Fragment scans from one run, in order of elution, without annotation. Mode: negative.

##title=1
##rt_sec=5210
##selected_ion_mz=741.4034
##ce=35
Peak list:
(279.9773, 45)  (293.2551, 41)
(309.3195, 21)  (311.2856, 100)
(460.9824, 24)  (483.5334, 48)
(572.9720, 26)  (695.1385, 67)
(695.8831, 39)  (697.3297, 49)

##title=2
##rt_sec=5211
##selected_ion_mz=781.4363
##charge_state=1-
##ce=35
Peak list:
(381.2368, 28)  (446.5324, 32)
(579.3361, 36)  (655.4034, 38)
(705.4594, 30)  (735.5380, 100)
(749.7105, 36)  (754.3226, 30)
(762.5788, 34)  (763.4990, 86)

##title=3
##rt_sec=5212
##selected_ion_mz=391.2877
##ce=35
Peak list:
(324.0977, 1)  (337.3423, 2)
(345.2037, 100)  (347.2177, 5)
(348.2421, 3)  (372.6833, 5)
(373.4492, 17)  (374.3497, 3)
(375.3576, 1)

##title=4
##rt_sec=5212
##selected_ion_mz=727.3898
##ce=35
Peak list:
(249.2805, 44)  (277.2696, 15)
(293.3210, 19)  (431.1428, 22)
(611.4420, 20)  (662.1619, 17)
(663.4012, 100)  (681.3624, 75)
(708.4340, 20)  (709.4460, 27)

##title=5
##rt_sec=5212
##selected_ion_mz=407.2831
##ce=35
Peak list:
(311.0019, 2)  (329.3402, 2)
(343.3273, 6)  (360.9598, 1)
(389.3588, 100)

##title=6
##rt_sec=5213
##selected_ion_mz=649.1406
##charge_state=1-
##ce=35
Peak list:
(275.2900, 20)  (295.1854, 13)
(380.2391, 34)  (440.4001, 17)
(581.5993, 19)  (604.3827, 15)
(605.6205, 50)  (606.2544, 100)
(620.3369, 17)  (631.3723, 21)

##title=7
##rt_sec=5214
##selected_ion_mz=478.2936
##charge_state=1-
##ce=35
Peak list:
(196.0549, 2)  (281.3247, 100)
(435.3900, 1)

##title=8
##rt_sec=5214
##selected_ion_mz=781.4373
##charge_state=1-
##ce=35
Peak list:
(537.5302, 24)  (547.3487, 25)
(624.0385, 45)  (671.7112, 36)
(695.1124, 35)  (715.6147, 29)
(735.4532, 100)  (745.5097, 60)
(762.6763, 31)  (763.5531, 42)

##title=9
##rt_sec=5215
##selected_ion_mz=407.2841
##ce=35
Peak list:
(325.1953, 2)  (329.3344, 1)
(343.3014, 6)  (361.1555, 2)
(389.3669, 100)

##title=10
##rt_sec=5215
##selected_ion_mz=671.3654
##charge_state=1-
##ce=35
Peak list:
(297.2878, 39)  (377.2040, 67)
(590.2988, 35)  (597.2205, 39)
(609.5920, 44)  (611.4496, 57)
(627.1097, 100)  (635.1332, 53)
(653.7540, 62)  (656.7753, 38)

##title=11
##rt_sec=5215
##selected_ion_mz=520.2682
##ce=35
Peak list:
(152.9344, 3)  (265.2372, 3)
(433.3519, 100)  (474.3832, 4)
(475.7629, 4)  (482.2921, 2)
(483.9317, 2)  (492.3746, 3)
(501.5343, 8)  (502.6926, 2)

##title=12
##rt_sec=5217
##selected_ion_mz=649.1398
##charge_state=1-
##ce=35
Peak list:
(289.1911, 25)  (293.0992, 29)
(313.3499, 22)  (389.2042, 34)
(448.4761, 25)  (455.1115, 26)
(603.5359, 51)  (606.3320, 100)
(606.9678, 19)  (632.6118, 19)

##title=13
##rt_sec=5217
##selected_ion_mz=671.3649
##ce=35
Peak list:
(249.1620, 100)  (321.1832, 20)
(343.1242, 30)  (393.0943, 29)
(543.2049, 34)  (603.1647, 29)
(625.1056, 47)  (627.4664, 31)
(653.4479, 60)  (656.3727, 24)

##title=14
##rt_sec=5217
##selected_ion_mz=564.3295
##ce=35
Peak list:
(269.1585, 15)  (270.1656, 33)
(308.0731, 2)  (311.0397, 4)
(431.3220, 11)  (432.3416, 3)
(479.5116, 2)  (504.3660, 100)
(518.2076, 5)  (528.2288, 6)

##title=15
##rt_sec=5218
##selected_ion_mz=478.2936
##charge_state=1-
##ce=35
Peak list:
(196.1019, 1)  (281.2928, 100)
(393.1349, 2)  (460.9742, 2)

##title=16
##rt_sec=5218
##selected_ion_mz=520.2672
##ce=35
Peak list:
(152.8619, 3)  (433.3760, 100)
(474.3416, 4)  (475.5163, 2)
(484.3135, 1)  (491.6600, 1)
(501.5054, 5)  (502.4092, 7)
(504.4609, 2)  (505.3076, 2)

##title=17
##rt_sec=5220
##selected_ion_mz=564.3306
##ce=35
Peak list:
(269.1702, 20)  (270.1766, 22)
(271.1357, 5)  (312.1245, 4)
(432.3403, 5)  (443.9799, 2)
(504.4385, 100)  (505.3467, 3)
(518.4055, 2)  (546.2541, 5)

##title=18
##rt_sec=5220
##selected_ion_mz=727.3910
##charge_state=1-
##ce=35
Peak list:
(397.1417, 11)  (443.6585, 11)
(513.3590, 18)  (565.6009, 12)
(645.3991, 12)  (663.1043, 31)
(663.7893, 16)  (681.3989, 100)
(708.7012, 32)  (710.3999, 12)

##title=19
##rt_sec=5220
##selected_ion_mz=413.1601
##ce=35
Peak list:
(247.1209, 14)  (335.0552, 9)
(337.2738, 13)  (341.3997, 11)
(349.2023, 22)  (363.1613, 28)
(367.3173, 55)  (369.2094, 20)
(381.1950, 37)  (395.2097, 100)

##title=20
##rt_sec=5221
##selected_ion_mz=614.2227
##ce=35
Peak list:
(302.1036, 21)  (343.2607, 15)
(438.4286, 27)  (508.2027, 18)
(517.2220, 18)  (542.1487, 13)
(546.4555, 15)  (567.8989, 23)
(595.6436, 100)  (596.4294, 35)

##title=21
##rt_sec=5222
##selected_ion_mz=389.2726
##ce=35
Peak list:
(225.9698, 1)  (343.3261, 5)
(344.8240, 2)  (353.3907, 1)
(355.3704, 1)  (371.3426, 100)
(372.2996, 15)  (373.3093, 13)

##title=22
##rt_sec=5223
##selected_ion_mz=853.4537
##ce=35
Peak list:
(443.0371, 24)  (671.6586, 33)
(698.0868, 29)  (771.2955, 45)
(791.9713, 44)  (806.3157, 32)
(807.5626, 56)  (809.0766, 100)
(810.8427, 31)  (817.6815, 63)

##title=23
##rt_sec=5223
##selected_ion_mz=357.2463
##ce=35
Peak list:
(171.1008, 4)  (185.1069, 4)
(229.1429, 5)  (243.2233, 6)
(285.1903, 5)  (299.2334, 10)
(313.2621, 3)  (323.3283, 9)
(339.3376, 100)  (341.3213, 14)

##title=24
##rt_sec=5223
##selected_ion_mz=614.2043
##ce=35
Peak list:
(372.9735, 35)  (469.1370, 46)
(478.4601, 43)  (525.3248, 38)
(541.2640, 100)  (549.5670, 50)
(551.4232, 34)  (567.4769, 64)
(595.5283, 33)  (596.3446, 57)

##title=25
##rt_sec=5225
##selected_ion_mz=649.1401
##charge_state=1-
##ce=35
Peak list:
(325.3015, 8)  (361.1336, 5)
(368.2137, 6)  (549.5851, 7)
(594.5795, 5)  (603.5379, 11)
(604.8165, 18)  (605.4371, 100)
(630.7266, 7)  (631.7821, 9)

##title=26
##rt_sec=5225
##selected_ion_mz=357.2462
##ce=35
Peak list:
(171.0819, 5)  (187.1742, 4)
(201.0973, 4)  (215.1023, 4)
(285.2240, 8)  (297.2337, 5)
(315.3830, 4)  (323.3608, 7)
(339.2590, 100)  (341.3474, 14)

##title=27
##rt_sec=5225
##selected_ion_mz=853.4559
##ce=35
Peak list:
(575.3422, 24)  (633.3815, 25)
(737.3891, 50)  (769.0034, 40)
(788.2385, 34)  (788.8626, 24)
(793.0427, 32)  (807.9006, 32)
(809.2394, 45)  (835.2214, 100)

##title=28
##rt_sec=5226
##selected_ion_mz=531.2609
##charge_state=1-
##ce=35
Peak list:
(284.9727, 34)  (295.0038, 29)
(298.9560, 35)  (351.0371, 46)
(431.2484, 45)  (495.2697, 84)
(496.2115, 94)  (503.9244, 34)
(513.0029, 57)  (513.8917, 100)

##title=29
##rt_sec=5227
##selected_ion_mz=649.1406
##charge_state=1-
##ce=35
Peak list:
(359.2354, 3)  (521.9918, 15)
(547.2097, 6)  (559.6782, 7)
(564.8753, 3)  (602.5552, 5)
(605.3377, 100)  (619.2542, 4)
(621.4536, 4)  (631.4225, 5)

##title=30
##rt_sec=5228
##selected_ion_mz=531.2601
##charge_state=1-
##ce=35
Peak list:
(244.0317, 16)  (312.0264, 20)
(351.2521, 23)  (468.1606, 12)
(474.1772, 15)  (485.4302, 14)
(495.3893, 42)  (496.2693, 100)
(513.2501, 18)  (516.2839, 24)

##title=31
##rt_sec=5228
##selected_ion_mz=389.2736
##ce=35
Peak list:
(131.0603, 1)  (145.0636, 2)
(179.0987, 2)  (213.1565, 4)
(325.3564, 1)  (343.2270, 9)
(355.4084, 1)  (371.2997, 100)
(372.3756, 11)  (373.3333, 14)

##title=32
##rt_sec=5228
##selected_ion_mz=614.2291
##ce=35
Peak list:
(215.1359, 44)  (312.3726, 37)
(412.2928, 36)  (455.2676, 37)
(546.3365, 70)  (571.5190, 68)
(577.7321, 100)  (585.4816, 41)
(595.6086, 39)  (599.3079, 83)

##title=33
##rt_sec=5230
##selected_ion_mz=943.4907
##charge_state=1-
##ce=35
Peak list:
(527.5723, 30)  (745.7282, 84)
(811.1378, 35)  (855.9216, 54)
(863.6008, 50)  (883.0032, 52)
(897.6327, 37)  (899.3687, 61)
(911.6320, 100)  (925.4944, 58)

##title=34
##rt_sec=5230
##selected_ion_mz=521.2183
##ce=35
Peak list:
(227.2601, 11)  (234.9965, 12)
(285.3315, 27)  (433.3600, 92)
(434.3124, 100)  (467.3686, 20)
(477.4216, 20)  (502.5262, 12)
(503.4021, 33)  (504.3734, 16)

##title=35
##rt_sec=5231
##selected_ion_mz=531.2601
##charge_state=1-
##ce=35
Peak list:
(242.8346, 86)  (243.9928, 39)
(249.8534, 12)  (258.7530, 22)
(442.3437, 13)  (463.0226, 17)
(464.0046, 22)  (496.2437, 100)
(514.4691, 34)  (515.3539, 68)

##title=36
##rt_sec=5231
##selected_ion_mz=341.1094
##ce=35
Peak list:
(161.0312, 8)  (179.0263, 96)
(183.9518, 5)  (198.9839, 7)
(286.8961, 6)  (296.8310, 14)
(322.2571, 23)  (323.2750, 100)
(324.2870, 8)  (325.3387, 28)

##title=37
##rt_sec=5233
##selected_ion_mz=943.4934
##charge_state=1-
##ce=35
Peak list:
(463.3288, 66)  (757.6749, 100)
(760.9987, 39)  (802.5274, 38)
(817.2853, 49)  (885.4495, 45)
(890.2380, 41)  (897.1032, 56)
(903.4990, 52)  (924.8404, 99)

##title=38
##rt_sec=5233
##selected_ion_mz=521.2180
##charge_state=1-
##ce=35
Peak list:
(191.0810, 25)  (234.9863, 22)
(285.1995, 68)  (409.3115, 33)
(415.3192, 22)  (433.4691, 100)
(434.3784, 94)  (477.4313, 22)
(485.4579, 16)  (503.4854, 39)

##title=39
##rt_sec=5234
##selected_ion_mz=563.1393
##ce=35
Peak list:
(269.1771, 100)  (280.3501, 3)
(307.0610, 2)  (311.2642, 3)
(431.1913, 20)  (443.2974, 8)
(515.8190, 2)  (517.3694, 1)
(518.8570, 3)  (545.4882, 6)

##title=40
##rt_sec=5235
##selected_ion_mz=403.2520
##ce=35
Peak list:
(152.8533, 14)  (203.0991, 8)
(296.0404, 7)  (339.4158, 100)
(343.2329, 16)  (357.0988, 50)
(359.3279, 12)  (385.1283, 52)
(385.7312, 15)  (387.4012, 19)

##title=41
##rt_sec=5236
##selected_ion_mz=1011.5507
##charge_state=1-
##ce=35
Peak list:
(566.6162, 20)  (679.7251, 42)
(680.8107, 100)  (698.7522, 69)
(804.3296, 53)  (877.5590, 34)
(927.0973, 26)  (939.4214, 26)
(973.0629, 48)  (993.8352, 25)

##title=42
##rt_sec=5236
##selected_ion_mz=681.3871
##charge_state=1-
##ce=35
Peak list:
(341.2932, 7)  (389.0253, 7)
(431.2657, 13)  (449.2908, 100)
(565.2640, 14)  (609.4861, 13)
(635.0040, 15)  (637.1662, 27)
(649.6064, 18)  (663.5388, 31)

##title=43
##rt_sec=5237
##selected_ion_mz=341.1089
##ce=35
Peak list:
(101.0544, 6)  (119.0161, 6)
(160.9588, 10)  (179.0963, 86)
(267.1533, 5)  (279.2767, 8)
(297.2339, 9)  (322.3026, 25)
(323.2855, 100)  (325.3886, 18)

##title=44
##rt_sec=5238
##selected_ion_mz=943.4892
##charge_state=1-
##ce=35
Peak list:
(319.3067, 92)  (408.0656, 30)
(615.9293, 28)  (733.7385, 28)
(778.2309, 44)  (794.3544, 100)
(897.6657, 39)  (912.3183, 29)
(925.2720, 23)  (926.9644, 45)

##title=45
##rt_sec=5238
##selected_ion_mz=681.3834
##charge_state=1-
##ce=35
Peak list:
(213.1151, 13)  (249.3025, 50)
(253.1922, 13)  (309.1331, 10)
(449.4206, 100)  (600.9056, 21)
(635.2597, 27)  (637.3768, 29)
(662.2762, 10)  (663.4297, 17)

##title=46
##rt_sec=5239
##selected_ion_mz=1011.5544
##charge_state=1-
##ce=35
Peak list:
(675.3064, 34)  (676.7880, 35)
(678.6660, 100)  (679.5186, 47)
(864.6598, 64)  (917.4901, 33)
(964.5896, 58)  (967.6401, 35)
(984.4663, 48)  (993.8719, 80)

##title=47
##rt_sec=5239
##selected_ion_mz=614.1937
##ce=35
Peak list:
(295.3064, 100)  (318.3865, 28)
(427.4545, 38)  (447.4395, 36)
(486.5620, 30)  (504.4163, 42)
(545.2738, 34)  (567.2164, 29)
(568.2913, 52)  (595.4298, 52)

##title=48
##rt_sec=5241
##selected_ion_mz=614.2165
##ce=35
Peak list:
(295.3119, 100)  (317.2123, 63)
(395.0551, 22)  (474.2893, 40)
(484.1440, 31)  (501.2041, 25)
(568.3011, 70)  (582.5668, 69)
(595.6075, 25)  (596.4018, 29)

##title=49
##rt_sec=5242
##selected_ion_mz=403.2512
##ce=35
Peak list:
(153.0212, 38)  (263.1785, 10)
(299.2259, 4)  (319.2773, 4)
(339.2732, 100)  (357.1487, 55)
(358.9848, 10)  (384.7892, 28)
(385.4746, 47)  (387.3275, 31)

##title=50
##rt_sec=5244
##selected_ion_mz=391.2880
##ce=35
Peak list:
(276.1963, 4)  (285.1245, 1)
(307.0979, 2)  (327.2305, 9)
(337.1445, 3)  (345.1983, 100)
(346.8263, 2)  (372.2078, 2)
(373.3377, 17)  (374.3030, 5)

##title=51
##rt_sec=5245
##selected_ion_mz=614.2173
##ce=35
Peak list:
(272.1279, 17)  (277.2709, 17)
(295.2837, 93)  (317.1420, 100)
(318.3159, 29)  (413.3554, 18)
(542.4446, 20)  (570.3512, 11)
(595.5397, 25)  (612.0385, 17)

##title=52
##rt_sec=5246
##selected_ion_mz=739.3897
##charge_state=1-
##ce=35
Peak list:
(206.8112, 2)  (279.3087, 26)
(461.1902, 8)  (465.4069, 3)
(567.6647, 5)  (605.7769, 2)
(611.5634, 3)  (693.3989, 100)
(703.3551, 3)  (721.5071, 4)

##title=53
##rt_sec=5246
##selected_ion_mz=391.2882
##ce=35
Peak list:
(255.1782, 2)  (276.2479, 6)
(304.9210, 1)  (327.2435, 5)
(337.3484, 1)  (345.1871, 100)
(347.1003, 1)  (371.3761, 1)
(372.3676, 1)  (373.4564, 27)

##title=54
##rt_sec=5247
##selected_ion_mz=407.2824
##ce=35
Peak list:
(329.3875, 2)  (343.3182, 5)
(361.2350, 2)  (389.4250, 100)

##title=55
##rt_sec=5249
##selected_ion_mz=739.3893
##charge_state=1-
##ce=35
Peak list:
(249.2864, 9)  (279.2911, 24)
(280.1869, 4)  (443.0898, 4)
(461.2181, 4)  (476.4144, 5)
(477.4587, 3)  (693.3787, 100)
(720.9074, 9)  (721.6517, 3)

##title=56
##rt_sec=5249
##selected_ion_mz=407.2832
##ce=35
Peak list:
(329.3667, 2)  (343.3841, 5)
(361.3421, 1)  (389.3231, 100)

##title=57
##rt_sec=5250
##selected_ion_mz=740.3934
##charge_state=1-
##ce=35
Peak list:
(279.2491, 12)  (460.3668, 3)
(461.7165, 8)  (462.5618, 7)
(623.2365, 2)  (651.6149, 2)
(664.8002, 2)  (693.5594, 14)
(694.5151, 100)  (722.3926, 2)

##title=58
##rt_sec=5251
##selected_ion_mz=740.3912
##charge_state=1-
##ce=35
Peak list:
(249.1888, 7)  (272.2657, 6)
(280.3364, 8)  (462.3223, 5)
(466.9448, 3)  (598.3797, 3)
(650.1104, 6)  (675.8618, 4)
(694.4077, 100)  (718.0704, 5)

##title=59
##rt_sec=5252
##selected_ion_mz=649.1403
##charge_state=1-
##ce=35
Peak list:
(348.3779, 12)  (415.2011, 15)
(523.6046, 24)  (533.1853, 13)
(560.3688, 16)  (565.6193, 16)
(603.7829, 29)  (606.0753, 100)
(631.1381, 38)  (632.4787, 31)

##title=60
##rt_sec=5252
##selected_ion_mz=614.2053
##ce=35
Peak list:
(277.3125, 9)  (295.3082, 100)
(296.2814, 15)  (317.3658, 83)
(318.3004, 6)  (331.1873, 6)
(341.2231, 7)  (514.5626, 9)
(531.2221, 6)  (531.9741, 9)

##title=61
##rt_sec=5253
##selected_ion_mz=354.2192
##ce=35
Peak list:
(149.0716, 34)  (162.8081, 15)
(202.1389, 18)  (203.1744, 55)
(221.1931, 19)  (221.9656, 18)
(259.2859, 9)  (335.2346, 100)
(336.3918, 52)  (337.3571, 37)

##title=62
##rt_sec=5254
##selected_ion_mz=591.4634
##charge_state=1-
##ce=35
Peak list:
(351.2744, 100)  (473.7136, 57)
(480.9266, 40)  (495.4682, 27)
(527.5153, 56)  (547.2628, 64)
(555.2311, 41)  (556.3492, 72)
(563.2260, 59)  (573.0825, 35)

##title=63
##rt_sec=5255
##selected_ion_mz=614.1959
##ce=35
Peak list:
(277.3358, 37)  (285.3287, 5)
(295.2965, 73)  (296.3330, 10)
(317.2193, 100)  (318.3406, 18)
(390.3513, 8)  (570.5656, 10)
(577.8436, 6)  (595.9712, 7)

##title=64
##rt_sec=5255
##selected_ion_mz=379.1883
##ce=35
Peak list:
(255.1060, 1)  (295.3380, 100)
(321.1129, 1)  (331.1462, 1)
(333.0916, 4)  (341.3517, 2)
(361.4397, 3)

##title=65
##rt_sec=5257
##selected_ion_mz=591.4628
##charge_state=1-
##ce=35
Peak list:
(255.0961, 31)  (409.3548, 31)
(437.5368, 34)  (447.2438, 23)
(519.4724, 21)  (537.2112, 100)
(545.3077, 65)  (547.5626, 43)
(555.2641, 34)  (573.3608, 68)

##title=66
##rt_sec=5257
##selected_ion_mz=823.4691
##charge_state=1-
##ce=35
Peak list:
(397.3237, 5)  (405.0042, 7)
(415.2408, 3)  (567.2715, 43)
(585.3598, 100)  (661.6723, 5)
(735.2935, 3)  (777.0287, 7)
(801.1876, 3)  (805.5566, 18)

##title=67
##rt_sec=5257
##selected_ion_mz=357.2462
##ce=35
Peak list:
(171.0710, 5)  (187.0684, 4)
(201.2358, 5)  (215.2085, 5)
(257.1650, 4)  (285.3301, 6)
(299.3619, 7)  (323.2823, 11)
(339.3379, 100)  (341.3047, 14)

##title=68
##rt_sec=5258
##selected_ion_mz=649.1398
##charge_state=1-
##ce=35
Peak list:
(399.1160, 19)  (425.4634, 25)
(557.4671, 33)  (603.3946, 43)
(604.3365, 26)  (605.7623, 100)
(606.5917, 79)  (614.3870, 33)
(631.2974, 25)  (631.9969, 25)

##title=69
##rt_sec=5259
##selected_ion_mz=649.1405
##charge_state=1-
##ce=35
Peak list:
(277.2904, 11)  (287.2013, 4)
(352.2155, 5)  (436.3832, 6)
(512.5588, 4)  (572.4536, 4)
(603.5070, 5)  (605.2911, 100)
(616.2021, 6)  (631.5714, 8)

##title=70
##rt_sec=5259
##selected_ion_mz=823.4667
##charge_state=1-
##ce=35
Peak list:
(397.3452, 5)  (405.3699, 4)
(423.2437, 4)  (567.4792, 31)
(585.3251, 100)  (591.4085, 5)
(643.8121, 11)  (786.5082, 8)
(804.6301, 5)  (805.6126, 15)

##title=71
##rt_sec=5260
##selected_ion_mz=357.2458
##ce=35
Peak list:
(186.8658, 4)  (201.1551, 4)
(215.1000, 7)  (243.1657, 8)
(285.2578, 7)  (297.3163, 5)
(313.3254, 4)  (323.3271, 11)
(339.3392, 100)  (341.1915, 18)

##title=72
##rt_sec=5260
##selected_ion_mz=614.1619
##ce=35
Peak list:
(277.3320, 29)  (295.2132, 95)
(296.2617, 15)  (317.3375, 100)
(318.2087, 22)  (335.3910, 4)
(489.5131, 6)  (567.4805, 9)
(595.5558, 10)  (596.2776, 16)

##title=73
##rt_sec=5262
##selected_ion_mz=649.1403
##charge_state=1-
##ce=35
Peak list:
(277.3265, 6)  (378.4530, 10)
(539.3813, 8)  (569.5245, 9)
(589.7786, 10)  (603.4265, 12)
(605.2296, 100)  (606.9192, 17)
(630.5447, 10)  (631.6129, 22)

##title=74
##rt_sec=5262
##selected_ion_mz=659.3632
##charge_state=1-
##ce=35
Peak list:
(289.2581, 9)  (407.4586, 5)
(435.0535, 8)  (508.1168, 5)
(517.1199, 6)  (575.1008, 9)
(613.2594, 100)  (615.4866, 7)
(627.4355, 5)  (641.4582, 34)

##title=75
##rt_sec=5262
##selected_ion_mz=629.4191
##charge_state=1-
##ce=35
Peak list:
(295.3583, 100)  (313.3705, 3)
(333.2714, 3)  (541.4719, 2)
(546.9109, 2)  (583.3407, 2)
(593.4255, 3)  (597.4811, 8)
(611.1849, 4)  (612.0761, 3)

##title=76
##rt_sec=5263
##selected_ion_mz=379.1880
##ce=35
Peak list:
(255.0157, 2)  (295.2548, 100)
(331.2426, 3)  (333.1206, 2)
(335.4161, 2)  (341.2662, 2)
(361.3402, 3)

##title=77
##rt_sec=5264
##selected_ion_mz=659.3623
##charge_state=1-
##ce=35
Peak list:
(277.2254, 30)  (427.0148, 23)
(445.4081, 16)  (452.1809, 10)
(567.1372, 14)  (571.6249, 8)
(583.3459, 14)  (595.0534, 12)
(613.2101, 100)  (641.4898, 29)

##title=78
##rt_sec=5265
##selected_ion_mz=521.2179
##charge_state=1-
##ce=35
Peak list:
(176.0637, 18)  (191.0352, 23)
(208.8056, 17)  (235.1599, 100)
(269.9363, 13)  (285.2235, 69)
(433.4726, 16)  (477.4427, 33)
(502.4832, 29)  (503.3448, 41)

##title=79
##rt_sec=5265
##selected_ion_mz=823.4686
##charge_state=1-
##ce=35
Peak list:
(397.2507, 5)  (415.2859, 4)
(549.4302, 3)  (567.2917, 44)
(568.3599, 19)  (585.3031, 100)
(586.3587, 33)  (643.5685, 9)
(805.5191, 7)  (806.5670, 6)

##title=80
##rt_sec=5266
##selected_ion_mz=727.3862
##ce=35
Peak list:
(248.8193, 16)  (447.3206, 21)
(457.4825, 12)  (555.5019, 16)
(572.2343, 16)  (642.9337, 16)
(663.2961, 27)  (680.4586, 36)
(681.3264, 100)  (708.7352, 32)

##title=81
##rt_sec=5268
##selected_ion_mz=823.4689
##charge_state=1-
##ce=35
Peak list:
(286.2385, 4)  (397.1946, 10)
(567.4673, 41)  (568.6042, 9)
(585.3110, 100)  (586.4433, 50)
(643.5761, 16)  (680.7109, 4)
(805.4902, 7)  (806.4561, 4)

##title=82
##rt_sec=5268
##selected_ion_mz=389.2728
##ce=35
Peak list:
(131.1203, 1)  (144.9944, 1)
(343.2983, 5)  (345.2521, 2)
(371.3130, 100)  (372.2713, 16)
(373.3166, 15)  (374.3237, 2)

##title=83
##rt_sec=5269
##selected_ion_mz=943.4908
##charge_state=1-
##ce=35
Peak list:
(478.1703, 33)  (745.3970, 31)
(749.4405, 25)  (807.1649, 81)
(812.8220, 46)  (843.8366, 60)
(847.5942, 27)  (897.5577, 40)
(915.9760, 100)  (924.7313, 49)

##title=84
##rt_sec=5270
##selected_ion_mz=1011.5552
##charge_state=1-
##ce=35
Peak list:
(569.8812, 20)  (678.4048, 25)
(679.8500, 100)  (681.5424, 31)
(755.5234, 14)  (768.7223, 28)
(794.3585, 12)  (908.1173, 37)
(988.8147, 15)  (993.4697, 23)

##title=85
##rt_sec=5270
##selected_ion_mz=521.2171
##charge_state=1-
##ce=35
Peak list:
(191.0397, 67)  (235.1202, 67)
(236.0796, 76)  (269.9467, 46)
(285.1326, 100)  (398.8892, 28)
(476.4034, 22)  (478.4360, 45)
(503.3530, 22)  (504.3930, 62)

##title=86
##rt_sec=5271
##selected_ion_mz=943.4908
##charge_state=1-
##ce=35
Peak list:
(563.3634, 42)  (628.9183, 77)
(647.2946, 87)  (847.4670, 58)
(858.8246, 63)  (867.9590, 100)
(882.3533, 61)  (889.7397, 67)
(897.9908, 86)  (926.6138, 54)

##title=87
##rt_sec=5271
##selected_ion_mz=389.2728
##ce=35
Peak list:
(343.2287, 5)  (371.3165, 100)
(372.3159, 15)  (373.3945, 12)
(374.3915, 2)

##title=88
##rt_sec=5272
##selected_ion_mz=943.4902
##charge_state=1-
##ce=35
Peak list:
(721.5687, 23)  (857.0317, 38)
(862.8671, 66)  (879.1140, 14)
(879.8729, 21)  (883.0654, 36)
(897.6487, 25)  (902.5440, 100)
(924.8948, 55)  (925.5020, 12)

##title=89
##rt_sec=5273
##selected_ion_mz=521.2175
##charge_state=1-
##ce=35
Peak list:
(177.1448, 23)  (191.1650, 39)
(235.1674, 100)  (236.0648, 43)
(284.0318, 32)  (285.1565, 25)
(286.1201, 47)  (312.2876, 23)
(478.2304, 32)  (503.5886, 26)

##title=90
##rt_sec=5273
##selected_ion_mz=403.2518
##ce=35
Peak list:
(152.9794, 25)  (197.0650, 12)
(258.9769, 6)  (318.8559, 9)
(339.2363, 100)  (343.3300, 13)
(357.3026, 57)  (359.6641, 8)
(385.4222, 65)  (387.3694, 59)

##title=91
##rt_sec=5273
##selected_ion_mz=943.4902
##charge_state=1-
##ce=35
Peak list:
(643.8071, 17)  (701.3380, 33)
(810.7928, 20)  (815.3036, 41)
(841.9976, 100)  (861.4977, 17)
(865.1232, 70)  (880.3538, 58)
(925.9958, 85)  (926.7902, 92)

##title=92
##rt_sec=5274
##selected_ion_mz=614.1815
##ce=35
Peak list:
(235.0091, 64)  (297.9709, 63)
(316.3390, 50)  (318.2826, 100)
(391.2985, 82)  (467.6628, 67)
(544.8056, 65)  (548.0574, 99)
(570.4766, 71)  (595.5895, 100)

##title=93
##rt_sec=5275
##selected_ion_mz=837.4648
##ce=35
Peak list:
(305.3207, 30)  (573.4461, 37)
(619.4269, 49)  (735.1934, 41)
(790.4672, 100)  (791.6783, 52)
(793.9197, 40)  (805.3615, 36)
(818.6998, 95)  (819.9821, 74)

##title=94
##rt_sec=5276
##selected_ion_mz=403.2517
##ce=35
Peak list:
(153.0241, 24)  (206.0976, 11)
(316.2006, 7)  (317.9912, 12)
(339.1715, 100)  (357.0456, 92)
(359.1497, 27)  (361.4464, 17)
(385.2179, 94)  (387.3249, 53)

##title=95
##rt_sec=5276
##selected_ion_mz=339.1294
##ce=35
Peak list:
(160.9937, 9)  (183.0299, 22)
(207.0371, 100)  (283.0995, 4)
(285.2555, 4)  (295.3173, 15)
(311.1696, 15)  (320.6937, 9)
(321.3354, 97)  (323.3850, 40)

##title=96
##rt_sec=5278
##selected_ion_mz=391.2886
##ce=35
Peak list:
(179.0725, 1)  (276.2736, 6)
(299.3422, 2)  (319.2365, 1)
(327.3374, 7)  (345.1896, 100)
(345.9883, 2)  (373.3527, 20)

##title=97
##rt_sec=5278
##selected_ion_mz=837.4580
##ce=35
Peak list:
(507.5203, 33)  (522.4080, 19)
(693.2762, 32)  (720.3420, 18)
(733.2365, 18)  (790.4799, 68)
(791.7898, 100)  (811.6418, 22)
(818.5560, 20)  (819.6765, 26)

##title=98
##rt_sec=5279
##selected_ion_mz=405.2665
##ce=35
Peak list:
(257.0733, 9)  (316.8992, 3)
(341.3040, 7)  (345.2651, 7)
(359.2203, 21)  (361.3426, 9)
(368.9207, 4)  (387.2674, 100)
(388.0514, 5)  (389.4740, 7)

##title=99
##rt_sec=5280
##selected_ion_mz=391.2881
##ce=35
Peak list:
(276.3282, 7)  (299.3567, 2)
(327.3082, 12)  (345.2627, 100)
(347.3004, 2)  (357.3960, 2)
(372.4114, 2)  (373.3162, 13)
(374.4230, 2)  (376.3312, 2)

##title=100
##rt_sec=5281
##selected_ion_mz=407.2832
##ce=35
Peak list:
(329.2244, 2)  (343.3591, 8)
(361.0265, 2)  (389.4431, 100)

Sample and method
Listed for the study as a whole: Petroselinum crispum, blank sample
Mass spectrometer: LTQ-FT (Thermo Fisher Scientific)
This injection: tissue: shoot; cultivar: Paramount; treatment: cultivation shelf grown; organism: Petroselinum crispum
Study: LC-MS analysis of parsley
Accession: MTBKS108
